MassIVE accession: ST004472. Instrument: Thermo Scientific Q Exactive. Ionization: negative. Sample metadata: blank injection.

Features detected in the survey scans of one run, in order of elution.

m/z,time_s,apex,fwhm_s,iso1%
870.677,393,3.7e4,4,-
499.989,393,3.9e4,31,-
509.664,393,3.7e4,11,-
927.674,394,4.4e4,13,-
195.886,394,3.8e4,7,-
70.927,394,5.7e4,12,-
142.919,394,5.3e4,12,-
643.660,395,4.9e4,32,-
704.675,395,4.8e4,19,-
875.336,396,4.2e4,7,-
732.663,396,3.9e4,14,-
804.001,396,3.9e4,9,-
841.333,396,3.7e4,5,-
785.999,396,4.3e4,7,-
703.343,396,4.0e4,4,-
944.676,396,4.6e4,16,-
944.510,396,3.7e4,4,-
497.325,397,3.6e4,3,-
839.502,397,5.1e4,13,-
508.999,397,4.9e4,29,-
440.481,398,4.8e4,4,-
500.654,398,3.9e4,14,-
943.511,398,3.6e4,4,-
141.029,399,6.2e4,8,-
140.923,399,5.5e4,2,-
72.963,399,4.8e4,25,-
196.063,399,4.3e4,23,-
782.006,399,4.2e4,5,-
799.341,400,3.6e4,5,-
694.333,401,6.6e4,18,-
728.004,401,4.2e4,10,-
424.991,402,4.2e4,11,-
196.065,403,4.4e4,12,-
764.006,404,5.1e4,7,-
370.998,404,7.4e4,172,-
819.671,404,4.4e4,13,-
838.336,404,4.3e4,6,-
925.012,405,4.0e4,4,-
478.003,405,3.8e4,14,-
928.339,405,3.7e4,2,-
440.481,405,4.0e4,5,-
704.675,406,4.5e4,7,-
442.658,407,4.0e4,23,-
141.030,407,5.0e4,2,-
70.965,407,4.5e4,2,-
534.990,407,4.4e4,4,-
143.029,407,4.4e4,2,-
144.045,407,8.4e4,38,-
195.889,407,4.7e4,24,-
509.665,407,4.1e4,4,-
733.995,407,3.7e4,6,-
603.664,408,3.9e4,10,-
980.011,408,4.0e4,14,-
749.667,408,3.6e4,5,-
72.962,408,4.6e4,4,-
196.062,408,4.3e4,4,-
706.007,409,3.7e4,5,-
549.329,409,3.9e4,2,-
369.001,409,6.8e4,146,-
876.003,409,4.7e4,13,-
820.337,409,4.5e4,12,-
841.998,409,3.7e4,14,-
703.344,410,5.3e4,13,-
925.677,410,4.4e4,20,-
679.661,410,5.0e4,19,-
749.000,410,4.3e4,6,-
468.980,410,4.3e4,62,-
448.649,410,3.8e4,3,-
804.667,411,3.9e4,2,-
705.341,411,5.2e4,8,-
141.030,411,6.4e4,3,-
465.651,411,5.6e4,23,-
500.654,411,4.4e4,11,-
945.342,412,4.8e4,31,-
841.332,412,4.0e4,6,-
704.675,412,5.3e4,5,-
763.339,412,3.8e4,2,-
748.334,412,4.4e4,12,-
397.499,413,5.0e4,24,-
195.886,413,3.8e4,2,-
348.997,413,4.4e4,7,-
944.510,413,3.8e4,4,-
291.209,413,3.7e4,32,-
768.665,413,4.8e4,21,-
819.671,413,4.3e4,5,-
390.321,413,3.9e4,3,-
424.990,414,4.5e4,5,-
891.006,414,4.1e4,2,83
661.993,414,5.6e4,24,-
621.000,414,4.4e4,22,-
706.007,414,4.3e4,3,-
546.487,414,3.9e4,29,-
625.325,414,3.6e4,9,-
532.995,414,3.6e4,5,-
511.998,415,4.2e4,15,-
193.893,415,3.8e4,35,-
731.000,415,6.0e4,14,-
943.345,415,5.5e4,7,-
764.006,415,5.0e4,14,-
704.676,415,4.1e4,2,-
93.034,415,3.7e4,6,-
927.673,415,4.1e4,13,-
483.985,415,3.8e4,4,-
786.000,416,4.8e4,18,-
566.998,416,4.1e4,9,-
699.326,416,3.8e4,7,-
608.323,416,4.4e4,4,-
503.506,416,4.2e4,19,-
947.006,416,4.0e4,3,-
838.337,417,4.3e4,13,-
448.649,417,4.1e4,2,-
691.338,417,5.2e4,38,-
549.330,417,3.7e4,5,-
140.924,418,5.5e4,3,-
507.667,418,4.7e4,19,-
733.330,418,4.6e4,8,-
309.171,418,4.8e4,20,-
87.947,418,4.7e4,3,-
350.994,418,3.6e4,17,-
273.484,419,3.9e4,11,-
603.663,419,3.9e4,5,-
890.508,419,3.8e4,2,-
142.919,419,5.7e4,3,-
295.182,419,6.3e4,14,-
463.487,419,4.2e4,37,-
944.510,419,4.1e4,6,-
476.005,420,5.9e4,19,-
980.012,420,4.2e4,5,-
536.322,420,3.8e4,5,-
836.339,420,3.8e4,7,-
644.324,420,3.7e4,6,-
892.006,420,3.6e4,2,-
236.105,420,2.7e5,14,-
332.153,420,6.6e4,14,-
477.004,420,5.1e4,42,-
799.340,420,4.0e4,10,-
507.668,420,5.3e4,10,-
620.999,420,5.0e4,4,-
639.000,420,5.0e4,19,-
703.344,420,4.3e4,9,-
980.675,420,4.2e4,6,-
328.168,421,7.0e4,45,-
943.012,421,4.3e4,7,-
424.001,421,4.2e4,13,-
195.886,421,4.6e4,7,-
220.146,421,8.0e4,15,-
837.671,421,4.5e4,17,-
237.108,421,4.3e4,11,-
330.014,421,6.4e4,184,-
440.481,421,4.2e4,15,-
221.154,422,1.8e5,15,20
423.003,422,4.0e4,4,-
704.676,422,3.9e4,4,-
787.664,423,4.0e4,2,-
534.324,423,5.1e4,13,-
625.327,423,4.8e4,3,-
747.668,423,4.1e4,11,-
478.003,423,3.8e4,17,-
656.668,424,4.4e4,13,-
585.997,424,3.9e4,29,-
572.989,424,4.9e4,20,-
467.981,424,4.0e4,4,-
820.337,424,3.9e4,4,-
509.664,424,3.6e4,8,-
626.991,424,3.6e4,2,-
143.071,425,4.2e4,11,-
607.658,425,5.2e4,25,-
870.674,425,4.6e4,2,-
348.997,425,4.6e4,6,-
371.997,425,4.4e4,7,-
747.002,425,4.2e4,3,-
944.510,425,4.1e4,6,-
396.501,425,4.8e4,20,-
504.504,425,3.7e4,11,-
390.321,426,4.0e4,6,-
149.024,426,7.1e4,16,-
697.662,426,5.1e4,8,-
927.673,426,5.1e4,9,-
142.051,426,4.8e4,10,-
705.341,426,4.0e4,8,-
891.506,426,4.0e4,4,-
331.919,426,3.6e4,7,-
196.065,427,4.5e4,10,-
679.660,427,4.3e4,5,-
512.996,427,3.9e4,7,-
674.335,427,3.8e4,4,-
704.675,427,5.6e4,4,-
534.991,427,5.0e4,18,-
782.005,427,4.1e4,2,-
200.050,428,7.7e4,13,-
141.030,428,7.0e4,10,-
70.965,428,6.4e4,10,-
143.028,428,6.0e4,10,-
508.333,428,5.5e4,19,-
892.007,428,4.9e4,5,-
785.999,428,4.8e4,4,-
943.011,428,4.4e4,2,-
483.984,428,4.2e4,12,-
526.667,428,4.1e4,2,-
838.336,428,5.9e4,6,-
245.043,428,4.9e4,9,-
748.999,428,4.8e4,6,-
243.027,429,6.6e4,9,-
83.025,429,2.2e5,13,-
243.046,429,1.0e5,10,-
517.656,429,3.9e4,3,-
267.090,429,8.2e4,9,-
197.056,429,4.3e4,12,-
371.997,429,3.8e4,3,-
511.998,429,3.7e4,5,-
265.075,430,1.2e5,9,-
215.015,430,4.9e4,9,-
390.320,430,4.6e4,2,-
241.030,430,1.7e5,10,-
230.024,430,4.2e4,3,-
190.970,430,4.1e4,4,-
242.176,430,5.3e4,5,-
213.088,430,4.5e4,3,-
95.952,430,4.2e4,9,-
327.181,431,6.6e4,5,-
171.102,431,4.7e4,7,-
165.055,431,5.5e4,3,-
200.931,431,4.4e4,2,-
945.509,431,4.1e4,5,-
382.301,431,3.7e4,2,-
198.034,432,6.5e4,5,-
500.654,432,6.8e4,11,-
95.025,432,5.4e4,10,-
136.026,432,5.3e4,6,-
980.677,432,5.1e4,5,-
260.034,432,4.9e4,5,-
908.672,432,4.8e4,2,-
162.839,432,2.9e5,1,-
160.842,432,2.6e5,1,-
271.041,432,6.4e4,7,-
891.508,432,6.0e4,2,-
430.981,432,4.6e4,3,-
620.000,432,3.8e4,3,-
142.919,433,8.6e4,12,-
140.923,433,8.2e4,12,-
70.927,433,7.9e4,12,-
398.104,433,6.5e4,8,-
748.334,433,6.3e4,5,-
821.002,433,5.1e4,4,-
110.899,433,3.7e4,13,-
942.013,433,8.9e4,14,-
87.947,433,6.4e4,9,-
195.890,433,6.4e4,4,-
732.996,433,6.2e4,2,-
549.330,433,5.6e4,3,-
608.324,433,5.6e4,5,-
981.342,433,5.0e4,4,-
532.995,433,4.8e4,4,-
819.005,433,4.7e4,7,-
917.509,433,4.5e4,3,-
608.990,433,3.9e4,3,-
596.495,433,1.8e5,34,-
982.008,433,5.7e4,6,-
112.914,433,5.3e4,12,-
817.676,433,4.2e4,3,-
491.986,433,3.6e4,2,-
141.030,434,1.0e5,5,-
143.028,434,9.1e4,5,-
70.965,434,8.9e4,5,-
750.332,434,6.0e4,3,-
941.014,434,3.7e4,3,-
312.908,434,8.3e4,21,-
210.931,434,4.8e4,6,-
327.984,434,4.5e4,4,-
622.997,435,1.8e5,15,-
589.991,435,1.1e5,12,-
624.660,435,1.1e5,2,-
116.972,435,6.6e4,22,-
390.321,435,5.1e4,3,-
704.499,435,5.1e4,3,-
350.994,435,4.9e4,8,-
407.323,435,4.6e4,4,-
257.924,435,4.0e4,2,-
590.656,435,3.9e4,2,-
224.165,435,8.1e4,11,-
644.325,435,7.1e4,6,-
945.508,435,6.5e4,7,-
729.003,435,6.2e4,16,-
819.672,435,6.1e4,4,-
331.919,435,3.8e4,5,-
782.007,435,7.4e4,5,-
96.960,435,6.9e4,13,-
918.507,435,5.1e4,4,-
943.510,435,5.0e4,7,-
197.884,435,3.9e4,2,-
438.484,436,3.6e5,36,-
285.126,436,2.9e5,7,-
489.989,436,5.7e4,10,-
947.005,436,4.8e4,5,-
98.967,436,3.7e4,4,-
410.484,436,3.6e4,5,-
622.663,436,1.1e5,7,-
540.496,436,9.1e4,18,-
928.340,436,6.5e4,6,-
924.345,436,5.8e4,4,-
639.001,436,5.4e4,8,-
233.949,436,5.1e4,8,-
786.333,436,1.3e5,28,-
841.000,436,9.8e4,39,-
521.983,436,5.1e4,4,-
160.842,437,2.3e5,2,-
678.330,437,1.5e5,6,-
834.675,437,1.3e5,25,-
677.997,437,6.1e4,4,-
600.489,437,5.5e4,12,-
946.673,437,5.2e4,9,-
502.984,437,5.0e4,4,-
916.511,437,4.8e4,3,-
512.996,437,4.7e4,6,-
621.000,437,8.1e4,32,-
593.499,437,7.2e4,4,-
442.658,437,7.1e4,6,-
890.508,437,6.6e4,4,144
194.065,437,5.7e4,21,-
978.679,437,5.5e4,6,-
494.483,437,5.4e4,7,-
516.324,437,4.7e4,4,-
905.257,437,4.7e4,3,-
642.994,437,1.8e5,9,-
598.492,437,1.6e5,14,-
946.007,437,1.3e5,16,-
100.004,437,8.9e4,15,-
980.011,437,8.3e4,24,-
656.668,437,7.4e4,7,-
462.489,437,6.6e4,21,-
552.326,437,6.4e4,3,-
980.676,437,5.6e4,4,-
517.656,437,5.5e4,6,-
387.478,437,5.4e4,6,-
220.971,437,4.8e4,19,-
286.129,437,4.7e4,5,-
748.336,438,8.6e4,4,-
448.649,438,7.7e4,9,-
197.958,438,7.7e4,50,-
590.656,438,7.3e4,5,-
749.667,438,7.0e4,9,-
497.326,438,6.8e4,9,-
566.999,438,6.3e4,22,-
819.006,438,5.9e4,3,-
551.660,438,5.2e4,8,-
570.992,438,1.8e5,13,-
782.006,438,8.6e4,4,-
572.988,438,8.3e4,18,-
733.995,438,6.5e4,9,-
172.958,438,6.4e4,10,-
132.954,438,6.3e4,31,-
620.002,438,4.9e4,9,-
370.998,438,4.9e4,5,-
798.674,438,4.6e4,3,-
533.658,438,7.9e4,12,-
390.321,438,7.2e4,4,-
427.320,438,5.8e4,6,-
821.004,438,5.6e4,5,-
818.340,439,5.7e4,7,-
595.497,439,1.7e5,11,-
944.010,439,1.6e5,24,-
841.999,439,8.4e4,22,-
467.981,439,7.2e4,23,-
697.661,439,6.6e4,11,-
555.987,439,5.8e4,6,-
501.319,439,5.6e4,3,-
947.006,439,5.6e4,5,-
569.993,439,1.4e5,33,-
944.676,439,7.9e4,9,-
674.335,439,5.6e4,7,-
552.991,439,5.1e4,6,-
840.334,439,5.0e4,7,-
978.015,439,4.5e4,4,-
409.485,439,4.3e4,5,-
947.338,439,4.2e4,2,-
327.984,439,3.9e4,3,-
694.333,440,1.3e5,22,-
730.999,440,1.1e5,12,-
661.993,440,8.0e4,17,-
382.984,440,5.9e4,15,-
677.997,440,5.7e4,5,-
490.988,440,5.2e4,7,-
329.922,440,3.6e4,2,-
587.994,440,1.6e5,15,-
142.917,440,1.2e5,6,-
193.892,440,6.5e4,16,-
350.994,440,6.4e4,3,-
348.997,440,5.8e4,15,-
232.924,440,5.5e4,14,-
876.666,440,4.5e4,4,-
640.997,440,2.0e5,34,-
555.321,440,1.4e5,13,-
728.004,440,1.0e5,32,-
195.887,440,8.9e4,13,-
979.346,440,8.7e4,3,-
943.344,440,8.2e4,15,-
799.341,440,7.5e4,35,-
903.758,440,4.7e4,4,-
732.995,440,4.7e4,5,-
371.997,440,3.8e4,3,-
